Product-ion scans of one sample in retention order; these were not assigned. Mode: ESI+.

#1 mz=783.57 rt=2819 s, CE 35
strong (>25%): 500.37 501.39 641.16 642.50 708.95 | weak (<25%): 244.21 271.27 310.38 382.28 462.43 490.08 502.33 504.39 505.37 518.22 519.25 522.26 523.22 548.68 599.12 600.49 639.12 651.69 685.33 711.54 722.28 723.49 737.28

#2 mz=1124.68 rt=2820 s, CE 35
strong (>25%): 1065.57 1066.53 | weak (<25%): 995.48 1038.57 1067.58 1096.49 1105.82 1106.61

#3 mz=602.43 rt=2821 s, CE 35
strong (>25%): 221.18 583.33 584.42 | weak (<25%): 207.22 209.18 213.17 222.24 275.33 287.03 299.29 300.22 301.32 313.41 338.84 385.24 393.21 394.40 403.19 421.35 422.60 427.21 491.39 492.39 509.25 510.41 545.39 565.22 566.22

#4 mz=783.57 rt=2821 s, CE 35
strong (>25%): 500.30 522.23 | weak (<25%): 319.34 355.31 369.12 395.32 445.26 501.08 504.49 505.46 518.29 519.45 565.06 566.24 599.32 600.65 621.81 627.49 641.35 642.24 651.76 684.98 714.59 723.25 724.59 739.39 742.17 760.58

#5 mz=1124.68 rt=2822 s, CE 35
strong (>25%): 1065.58 1066.57 | weak (<25%): 864.47 994.49 995.54 1038.59 1067.55 1096.59 1105.65 1106.60

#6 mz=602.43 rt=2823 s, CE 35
strong (>25%): 221.14 583.27 584.29 | weak (<25%): 183.19 209.30 222.19 224.21 237.25 265.16 281.26 301.40 315.15 325.98 367.29 375.25 391.25 393.33 394.34 415.41 421.25 435.34 445.34 491.26 492.33 509.24 510.29 565.50 566.54

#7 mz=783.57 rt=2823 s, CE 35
strong (>25%): 500.31 501.41 504.41 522.39 641.37 723.36 | weak (<25%): 267.35 355.19 359.02 411.36 502.36 509.31 518.36 523.32 526.50 599.60 600.34 630.39 642.49 671.39 700.42 708.08 721.18 722.23 724.43 733.61 764.82 765.85

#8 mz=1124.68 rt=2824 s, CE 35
strong (>25%): 1065.50 1066.51 | weak (<25%): 994.49 995.50 1038.57 1067.67 1096.55 1105.69 1106.59

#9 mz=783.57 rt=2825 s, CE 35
strong (>25%): 317.41 500.48 504.39 505.55 522.27 523.29 547.95 558.59 599.42 641.28 642.42 709.36 723.51 724.53 | weak (<25%): 357.33 402.06 426.33 441.24 442.12 471.64 502.49 518.47 527.24 600.28 640.68 685.60 687.59 756.48

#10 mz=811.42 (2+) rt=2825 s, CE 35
strong (>25%): 680.06 736.56 | weak (<25%): 308.21 666.06 680.99 722.65 723.48 727.71 737.45 787.81 788.52 792.66 793.55 994.41 1065.35 1066.45 1164.45 1165.54 1221.44 1222.48

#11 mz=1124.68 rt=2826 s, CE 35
strong (>25%): 1065.52 1066.52 1106.55 | weak (<25%): 863.41 864.46 994.49 995.54 1037.52 1038.58 1067.51 1096.60 1105.53

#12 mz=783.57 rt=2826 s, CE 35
strong (>25%): 500.52 504.31 522.54 641.37 642.18 642.81 684.07 723.48 | weak (<25%): 355.42 356.28 478.61 497.87 501.35 502.30 505.26 518.35 519.40 527.25 599.51 611.32 627.85 652.32 685.39 758.10 765.43

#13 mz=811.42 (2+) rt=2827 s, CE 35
strong (>25%): 680.02 736.54 | weak (<25%): 666.08 666.86 680.91 722.32 723.02 728.15 737.38 787.73 788.44 793.28 994.34 1065.37 1066.38 1164.44 1165.51 1166.46 1221.47 1222.49

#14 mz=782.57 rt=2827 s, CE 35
strong (>25%): 500.44 641.41 | weak (<25%): 269.30 271.25 355.57 502.43 504.44 518.18 522.33 539.36 557.48 579.78 597.41 599.48 627.48 638.40 651.44 657.59 671.29 684.28 699.33 708.00 723.46 739.56

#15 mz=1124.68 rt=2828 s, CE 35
strong (>25%): 1065.51 1066.51 1106.55 | weak (<25%): 863.41 864.49 994.53 995.52 1037.52 1038.55 1067.65 1095.58 1105.55

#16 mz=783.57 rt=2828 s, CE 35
strong (>25%): 356.51 500.45 501.42 504.34 505.24 522.23 575.07 583.14 599.33 641.72 642.47 722.98 | weak (<25%): 324.42 355.32 452.28 506.42 509.30 523.32 557.26 600.63 628.12 653.64 708.77 752.12 767.75

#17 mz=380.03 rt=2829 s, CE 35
strong (>25%): 311.18 312.01 | weak (<25%): 310.05

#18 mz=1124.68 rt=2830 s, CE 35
strong (>25%): 1065.52 1066.56 1106.53 | weak (<25%): 863.49 864.51 994.54 995.52 1037.60 1038.63 1067.58 1096.57 1105.56

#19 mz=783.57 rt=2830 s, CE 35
strong (>25%): 642.34 | weak (<25%): 355.32 500.18 501.15 504.45 505.41 518.34 522.01 523.31 560.22 593.16 599.52 600.26 605.95 628.86 640.88 685.15 723.20 724.65

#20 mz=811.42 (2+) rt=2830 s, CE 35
strong (>25%): 680.07 736.60 | weak (<25%): 308.17 666.09 666.84 680.93 722.63 723.62 727.70 737.47 787.73 788.50 793.06 793.77 994.32 995.38 1065.40 1066.37 1164.47 1165.46 1166.41 1221.52 1222.47 1223.50

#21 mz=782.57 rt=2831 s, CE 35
strong (>25%): 500.37 504.25 522.21 641.51 722.49 | weak (<25%): 333.00 339.43 341.33 355.25 460.38 549.54 552.08 570.72 596.89 599.51 723.55 765.13

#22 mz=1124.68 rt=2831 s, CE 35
strong (>25%): 1065.60 1066.57 1106.55 | weak (<25%): 863.43 864.50 994.51 995.54 1037.68 1038.62 1067.63 1096.61 1105.56

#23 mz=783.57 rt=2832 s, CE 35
strong (>25%): 500.47 504.37 518.09 522.38 641.33 722.92 723.56 | weak (<25%): 291.21 335.30 355.57 405.73 444.61 499.85 501.57 502.50 505.46 523.30 527.46 599.42 600.44 637.84 642.40 670.82 671.51 684.68 708.53 724.22 765.43

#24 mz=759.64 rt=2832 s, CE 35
strong (>25%): 617.44 618.52 741.51 | weak (<25%): 236.60 281.92 341.82 553.98 576.65 682.22 698.87 736.46

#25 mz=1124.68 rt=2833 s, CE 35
strong (>25%): 1065.72 1066.59 1106.58 | weak (<25%): 864.49 995.55 1038.52 1067.56 1096.54 1105.61

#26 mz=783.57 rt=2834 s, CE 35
strong (>25%): 500.47 504.81 505.57 518.27 522.51 641.28 723.43 764.56 | weak (<25%): 241.20 291.26 392.36 494.13 501.35 502.17 520.35 523.31 583.49 588.21 598.89 599.55 600.57 627.73 642.69 652.04 684.75 685.56 699.05 765.46

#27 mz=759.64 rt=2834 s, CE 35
strong (>25%): 617.19 618.36 741.40 | weak (<25%): 327.21 634.52 682.48

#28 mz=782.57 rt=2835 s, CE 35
strong (>25%): 500.28 504.33 641.39 723.52 | weak (<25%): 293.01 455.16 501.25 502.60 518.34 599.27 607.35 642.28 651.08 684.29 695.12 722.18 756.87 763.27 764.58

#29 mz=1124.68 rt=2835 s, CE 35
strong (>25%): 1065.56 1066.56 | weak (<25%): 864.50 994.51 995.53 1038.58 1067.56 1096.53 1105.70 1106.56

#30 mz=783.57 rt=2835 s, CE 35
strong (>25%): 522.33 523.27 642.25 685.57 | weak (<25%): 356.41 377.18 500.05 501.16 504.55 505.44 527.16 531.49 600.53 655.84 723.32 724.32 751.42 765.40

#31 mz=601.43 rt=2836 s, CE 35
strong (>25%): 583.39 | weak (<25%): 179.28 191.53 193.09 203.08 207.26 211.21 221.19 223.20 247.16 255.31 261.26 263.34 286.31 343.51 367.26 393.46 403.49 425.40 427.15 445.39 491.45 509.37 543.43 545.24 547.61 565.50 582.61

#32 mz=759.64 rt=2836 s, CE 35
strong (>25%): 617.42 618.52 741.55 | weak (<25%): 547.36 558.65 667.05 682.45 740.90

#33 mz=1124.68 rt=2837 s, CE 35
strong (>25%): 1065.79 1066.61 1106.61 | weak (<25%): 864.48 994.55 995.56 1038.59 1067.53 1096.61 1105.66

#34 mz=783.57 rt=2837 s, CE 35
strong (>25%): 355.55 500.36 504.14 518.33 520.63 522.27 600.37 641.25 642.31 669.43 723.45 724.45 | weak (<25%): 238.41 309.67 341.56 342.64 369.35 428.31 442.28 523.13 554.17 584.17 599.73 673.24 699.66 702.83 709.55 740.93

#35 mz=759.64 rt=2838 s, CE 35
strong (>25%): 617.50 618.52 741.41 | weak (<25%): 282.05 285.02 447.09 470.26 502.55 603.37 604.51 620.57 635.09 682.61 723.98 742.13

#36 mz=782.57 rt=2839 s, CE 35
strong (>25%): 500.39 504.42 641.58 | weak (<25%): 269.05 325.35 355.51 503.78 522.42 563.86 599.78 627.37 650.38 651.41 654.21 684.95 708.39 722.62 723.53

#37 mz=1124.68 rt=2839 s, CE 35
strong (>25%): 1065.57 1066.56 1106.57 | weak (<25%): 863.49 864.47 994.61 995.57 1037.49 1038.52 1067.52 1095.57 1096.55 1105.59

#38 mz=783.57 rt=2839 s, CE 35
strong (>25%): 500.21 501.48 522.33 641.56 723.30 | weak (<25%): 337.53 345.48 356.25 370.18 394.46 413.08 502.50 504.42 505.50 523.38 526.37 527.67 590.89 599.45 600.44 627.29 630.59 642.41 651.87 673.39 708.22 711.98 724.21

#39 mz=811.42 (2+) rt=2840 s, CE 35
strong (>25%): 679.77 680.51 736.55 | weak (<25%): 308.14 666.08 666.94 722.65 727.68 728.47 737.41 788.06 788.88 792.90 793.58 994.38 995.43 1065.39 1066.42 1164.44 1165.50 1166.48 1221.53 1222.48

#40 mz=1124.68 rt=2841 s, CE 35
strong (>25%): 1065.53 1066.53 1106.58 | weak (<25%): 864.46 994.51 995.51 1037.71 1038.58 1067.56 1105.54

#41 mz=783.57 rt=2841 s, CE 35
strong (>25%): 441.06 500.42 501.19 504.35 505.31 522.52 523.51 599.53 641.54 642.45 723.50 | weak (<25%): 263.22 376.08 389.96 430.53 445.17 496.74 521.74 526.36 600.57 628.30 652.04 667.81 671.46 724.56 729.20 747.35 755.25

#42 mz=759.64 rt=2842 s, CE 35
strong (>25%): 617.66 618.54 741.42 | weak (<25%): 442.55 458.21 463.43 489.65 558.38 635.01 682.28

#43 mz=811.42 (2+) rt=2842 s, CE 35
strong (>25%): 679.75 680.43 736.59 | weak (<25%): 665.90 666.66 681.46 722.64 727.70 737.42 788.11 793.59 994.31 995.38 1065.37 1066.46 1164.46 1165.45 1166.52 1221.46 1222.49

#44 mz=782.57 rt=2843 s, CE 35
strong (>25%): 500.29 641.35 722.30 | weak (<25%): 303.25 355.40 504.19 518.34 522.35 573.57 599.38 627.31 708.35 723.67 759.62 763.96

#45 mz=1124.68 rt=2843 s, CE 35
strong (>25%): 1065.54 1066.56 1106.57 | weak (<25%): 863.51 864.47 994.50 995.55 1037.60 1038.59 1067.55 1096.53 1105.60

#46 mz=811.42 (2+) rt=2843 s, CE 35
strong (>25%): 666.07 679.78 680.50 722.60 736.24 736.96 1164.46 | weak (<25%): 308.15 456.27 538.28 666.93 671.39 723.53 727.59 728.41 788.05 788.91 792.77 793.38 794.08 994.34 995.41 1065.35 1066.42 1165.47 1166.47 1221.46 1222.46

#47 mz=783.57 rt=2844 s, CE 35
strong (>25%): 500.31 504.24 522.32 599.22 641.43 723.44 | weak (<25%): 290.21 310.11 425.36 452.26 501.41 505.49 518.27 523.40 528.40 530.19 559.34 564.11 574.59 600.35 628.56 637.88 650.29 671.27 684.55 693.69 746.54 765.61

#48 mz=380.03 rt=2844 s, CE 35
strong (>25%): 311.15 312.01 | weak (<25%): 310.01

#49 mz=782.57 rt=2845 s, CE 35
strong (>25%): 355.33 500.32 522.23 641.32 722.57 723.35 | weak (<25%): 263.29 317.05 359.23 376.31 403.29 427.08 445.43 496.48 504.58 518.39 520.18 529.44 572.79 589.45 599.48 617.68 627.46 651.36 684.84 693.97 718.56 764.87

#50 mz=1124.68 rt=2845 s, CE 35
strong (>25%): 1065.55 1066.56 1106.56 | weak (<25%): 864.45 994.66 995.58 1038.60 1067.53 1096.57 1105.55

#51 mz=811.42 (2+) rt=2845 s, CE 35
strong (>25%): 679.80 680.46 736.54 | weak (<25%): 308.16 666.04 666.97 722.61 727.64 737.49 787.73 788.56 793.06 794.04 994.37 1065.36 1066.35 1164.46 1165.46 1166.51 1221.50 1222.52 1223.59

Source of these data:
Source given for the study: Spinacia oleracea
MS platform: LTQ-FT (Thermo Fisher Scientific)
Sample: tissue: leaf; organism: Spinacia oleracea; cultivar: Wasesaradaakari
Accession: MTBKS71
